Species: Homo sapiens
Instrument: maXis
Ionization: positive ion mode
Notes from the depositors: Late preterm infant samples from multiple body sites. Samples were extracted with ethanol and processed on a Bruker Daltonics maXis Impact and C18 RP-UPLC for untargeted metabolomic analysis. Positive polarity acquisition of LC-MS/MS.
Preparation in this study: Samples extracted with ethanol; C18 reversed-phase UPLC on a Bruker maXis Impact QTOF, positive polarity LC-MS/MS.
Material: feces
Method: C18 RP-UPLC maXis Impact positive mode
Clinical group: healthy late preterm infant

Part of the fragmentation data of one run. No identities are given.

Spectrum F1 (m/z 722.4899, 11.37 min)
439.204(111);
495.267(632);
496.269(241);
551.328(999);
552.332(401);
553.332(66);
607.391(941);
608.395(459);
609.401(59);
663.454(724);
664.455(365);
665.463(93);
685.437(823);
686.443(169)

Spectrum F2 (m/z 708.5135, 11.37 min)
365.135(999);
366.139(225);
495.266(325);
496.269(150);
551.329(493);
552.332(154);
607.392(593);
608.391(260);
609.399(62);
647.419(54);
663.453(353);
664.458(203);
705.559(129);
706.569(112)

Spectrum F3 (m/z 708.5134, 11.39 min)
365.136(999);
366.138(177);
439.206(42);
495.267(188);
496.269(84);
551.326(246);
552.332(94);
607.391(327);
608.394(169);
663.456(267);
664.461(121);
665.454(37);
705.569(112);
706.562(85)

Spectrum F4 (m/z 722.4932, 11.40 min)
439.202(123);
495.267(590);
496.268(224);
551.329(966);
552.331(445);
553.333(68);
607.392(971);
608.389(480);
609.397(129);
663.459(699);
664.461(464);
665.460(95);
685.435(999);
686.437(167)

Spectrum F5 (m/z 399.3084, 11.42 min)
115.962(71);
147.117(58);
248.068(40);
250.068(37);
260.035(39);
264.097(40);
271.110(73);
345.167(42);
352.679(256);
353.680(48);
397.299(38);
397.382(45);
399.309(999)

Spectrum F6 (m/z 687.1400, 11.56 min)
117.092(52);
380.240(50);
389.245(63);
409.268(76);
438.283(59);
447.290(61);
467.310(64);
467.809(51);
496.332(56);
505.333(68);
563.382(74);
679.455(94);
685.435(73);
687.139(999)

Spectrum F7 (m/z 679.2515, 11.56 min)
117.091(63);
337.104(461);
338.107(79);
365.136(999);
366.138(202);
367.143(45);
380.250(44);
409.268(82);
438.284(47);
438.783(40);
447.289(71);
467.314(43);
505.336(54);
563.376(47)

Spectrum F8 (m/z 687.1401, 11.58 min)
117.091(75);
175.133(56);
380.246(64);
389.254(66);
409.265(57);
438.285(58);
438.792(51);
447.292(78);
467.307(58);
496.331(53);
505.334(79);
621.425(67);
679.464(71);
687.139(999)

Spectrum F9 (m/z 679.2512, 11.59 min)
117.090(40);
157.102(46);
337.104(500);
338.108(100);
365.137(999);
366.140(245);
371.237(32);
380.245(34);
389.250(76);
438.283(36);
438.792(33);
447.297(45);
505.330(47);
563.378(67)

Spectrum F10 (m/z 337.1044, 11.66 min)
79.054(39);
81.070(109);
95.085(59);
115.963(50);
132.009(43);
140.986(55);
149.128(45);
155.004(50);
161.981(57);
174.988(101);
203.023(45);
335.183(103);
337.104(999)

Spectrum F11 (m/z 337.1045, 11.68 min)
81.068(38);
107.087(37);
115.963(38);
123.117(40);
142.999(38);
144.007(37);
161.981(54);
171.029(40);
185.010(76);
335.181(105);
337.104(999)

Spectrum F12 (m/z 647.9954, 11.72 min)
264.270(387);
282.277(140);
309.276(56);
333.201(100);
337.104(999);
338.105(140);
339.287(70);
413.221(55)

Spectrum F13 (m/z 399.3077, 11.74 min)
81.071(35);
95.086(58);
109.098(37);
115.964(47);
135.116(54);
147.116(105);
149.131(77);
159.116(35);
161.128(67);
397.302(52);
397.385(51);
399.309(999)

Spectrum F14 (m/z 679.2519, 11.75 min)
175.134(23);
243.094(24);
283.264(124);
284.264(22);
337.104(605);
338.108(133);
365.135(999);
366.139(209);
367.145(57);
389.254(49);
409.264(26);
447.291(25);
467.808(26);
496.333(27)

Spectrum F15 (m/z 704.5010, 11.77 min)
117.093(28);
186.124(44);
309.278(112);
310.286(27);
365.135(999);
366.137(121);
389.246(33);
438.789(29);
447.294(47);
496.329(29);
496.835(44);
505.333(42);
679.459(36)

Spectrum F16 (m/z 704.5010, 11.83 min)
117.091(54);
186.126(53);
309.276(116);
351.226(72);
365.137(999);
366.140(140);
380.248(82);
389.249(79);
438.286(50);
447.294(56);
496.326(67);
505.338(80);
563.374(69);
679.457(65)

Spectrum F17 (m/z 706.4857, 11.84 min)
117.090(42);
365.136(999);
366.138(155);
389.249(48);
409.265(43);
409.775(43);
438.288(46);
467.316(38);
496.326(64);
505.330(63);
525.349(39);
563.379(54);
679.458(62);
706.484(684)

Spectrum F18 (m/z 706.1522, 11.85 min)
365.134(999);
366.139(284);
380.245(66);
438.288(87);
438.787(57);
447.295(69);
467.814(62);
496.332(63);
505.336(81);
525.346(61);
563.378(73);
621.415(69);
679.471(82);
706.150(896)

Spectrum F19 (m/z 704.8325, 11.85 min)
117.092(79);
186.124(60);
309.277(107);
365.135(999);
366.140(191);
380.746(63);
389.251(75);
409.265(88);
438.284(66);
447.290(120);
496.332(80);
563.374(60);
621.415(65);
679.460(78)

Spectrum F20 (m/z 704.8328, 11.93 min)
309.278(108);
365.136(999);
366.142(104);
380.247(77);
389.251(141);
409.270(98);
438.288(113);
447.294(120);
467.315(81);
496.331(95);
505.335(77);
563.383(105);
621.421(93);
679.459(76)

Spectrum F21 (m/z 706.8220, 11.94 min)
351.225(68);
365.136(936);
366.141(200);
380.245(72);
389.249(63);
409.268(97);
438.288(166);
447.293(102);
467.309(112);
467.811(71);
496.326(108);
621.415(89);
679.459(96);
706.821(999)

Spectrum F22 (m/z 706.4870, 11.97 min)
117.091(41);
365.135(482);
366.141(95);
380.249(67);
409.269(65);
438.287(84);
447.295(71);
467.311(66);
496.834(38);
505.336(44);
563.377(44);
621.421(56);
679.463(56);
706.488(999)

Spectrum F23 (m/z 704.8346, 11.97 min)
117.090(134);
309.282(134);
365.137(999);
366.139(155);
409.271(188);
438.286(151);
447.290(157);
467.308(132);
496.333(125);
505.339(112);
525.355(112);
563.381(125);
621.415(110);
679.465(156)

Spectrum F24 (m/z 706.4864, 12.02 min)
365.136(711);
366.139(145);
380.247(53);
389.251(64);
409.266(62);
438.291(69);
438.788(56);
447.294(58);
467.313(78);
496.330(54);
563.377(62);
621.418(54);
679.462(61);
706.486(999)

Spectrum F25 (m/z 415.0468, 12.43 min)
105.033(450);
149.059(999);
150.062(168);
150.984(109);
168.997(66);
194.975(39);
195.010(70);
200.985(44);
212.984(92);
220.991(35);
230.995(58);
238.998(170);
265.011(55);
283.028(287)

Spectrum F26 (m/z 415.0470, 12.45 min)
105.033(400);
149.059(999);
150.062(142);
150.983(144);
176.998(44);
195.010(75);
197.011(30);
212.985(81);
213.986(29);
230.992(49);
238.999(221);
265.014(57);
283.027(298);
284.028(57)
